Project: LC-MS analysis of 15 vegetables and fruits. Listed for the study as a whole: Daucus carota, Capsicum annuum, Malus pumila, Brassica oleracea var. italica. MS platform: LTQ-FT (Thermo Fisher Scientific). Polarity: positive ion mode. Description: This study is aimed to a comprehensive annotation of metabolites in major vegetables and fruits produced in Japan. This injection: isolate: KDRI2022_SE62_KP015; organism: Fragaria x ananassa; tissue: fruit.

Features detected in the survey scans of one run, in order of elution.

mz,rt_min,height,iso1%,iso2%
341.678,69.72,1.3e4,-,-
1124.106,69.72,7.3e3,-,-
843.097,69.77,1.9e4,-,-
747.086,69.77,1.6e4,-,-
962.245,69.77,1.5e4,-,-
964.824,69.77,1.5e4,-,-
750.991,69.77,7.8e3,-,-
611.607,69.77,7.8e3,-,-
328.274,69.77,5.0e3,-,-
670.706,69.88,8.9e3,-,-
1105.692,69.88,7.1e3,-,-
380.230,69.88,3.9e3,-,-
394.245,69.88,3.7e3,-,-
383.258,69.97,3.6e3,-,-
672.797,70.01,4.4e3,-,-
303.232,70.05,1.0e4,-,-
291.107,70.05,5.6e3,-,-
382.245,70.05,4.4e3,-,-
614.034,70.05,3.4e3,-,-
321.242,70.11,7.8e3,-,-
676.599,70.11,7.1e3,-,-
646.369,70.11,7.0e3,-,-
325.212,70.11,6.4e3,-,-
297.240,70.11,4.1e3,-,-
638.303,70.17,1.0e4,-,-
411.196,70.17,6.7e3,-,-
199.988,70.17,4.7e3,-,-
295.226,70.31,4.9e3,-,-
229.179,70.36,9.2e3,-,-
250.178,70.36,8.4e3,-,-
363.292,70.36,7.2e3,-,-
339.235,70.36,3.4e3,-,-
747.089,70.41,1.9e4,-,-
512.274,70.48,5.3e3,-,-
611.952,70.54,5.1e3,-,-
302.305,70.61,4.1e4,18,-
751.766,70.61,6.7e3,-,-
671.962,70.68,1.6e4,-,-
195.087,70.68,6.2e3,-,-
674.483,70.75,1.8e4,-,-
841.119,70.75,1.1e4,-,-
344.269,70.75,8.7e3,-,-
506.356,70.81,1.2e4,-,-
611.602,70.81,7.6e3,-,-
847.062,70.87,8.1e3,-,-
503.337,70.92,1.5e4,-,-
311.221,70.92,7.0e3,-,-
560.321,70.92,5.9e3,-,-
328.271,70.92,4.2e3,-,-
583.254,70.97,3.9e4,30,-
615.242,70.97,6.9e3,-,-
355.229,71.04,1.3e4,-,-
967.428,71.11,9.0e3,-,-
670.709,71.11,8.2e3,-,-
346.258,71.11,5.3e3,-,-
361.279,71.11,5.0e3,-,-
413.233,71.11,4.8e3,-,-
485.325,71.17,1.9e4,-,-
376.287,71.17,1.4e4,-,-
196.016,71.22,4.7e3,-,-
847.072,71.34,5.9e3,-,-
383.259,71.34,5.4e3,-,-
291.107,71.34,3.7e3,-,-
333.263,71.41,1.9e4,-,-
199.987,71.41,4.7e3,-,-
380.226,71.47,4.0e3,-,-
257.193,71.53,4.9e3,-,-
258.279,71.59,1.0e4,-,-
395.223,71.59,7.0e3,-,-
748.644,71.64,1.5e4,-,-
497.308,71.64,1.3e4,-,-
325.212,71.64,5.8e3,-,-
382.245,71.64,4.9e3,-,-
235.169,71.64,3.4e3,-,-
694.400,71.69,5.4e4,34,-
677.374,71.69,4.0e4,36,-
659.363,71.69,2.7e4,-,-
353.268,71.69,2.0e4,-,-
325.255,71.69,7.0e3,-,-
676.607,71.69,6.0e3,-,-
327.337,71.76,2.8e4,-,-
964.831,71.76,1.3e4,-,-
962.241,71.76,1.3e4,-,-
839.166,71.84,6.3e3,-,-
381.243,71.96,1.2e4,-,-
397.218,71.96,9.6e3,-,-
429.205,71.96,6.2e3,-,-
271.208,72.02,4.6e3,-,-
485.325,72.13,1.1e4,-,-
328.274,72.13,8.7e3,-,-
613.688,72.13,5.8e3,-,-
361.278,72.13,5.7e3,-,-
199.988,72.13,4.2e3,-,-
343.266,72.18,3.4e4,-,-
392.284,72.18,6.2e3,-,-
583.255,72.36,2.1e4,-,-
747.858,72.36,5.8e3,-,-
686.462,72.41,7.2e4,37,-
300.289,72.41,4.5e4,-,-
747.088,72.41,1.9e4,-,-
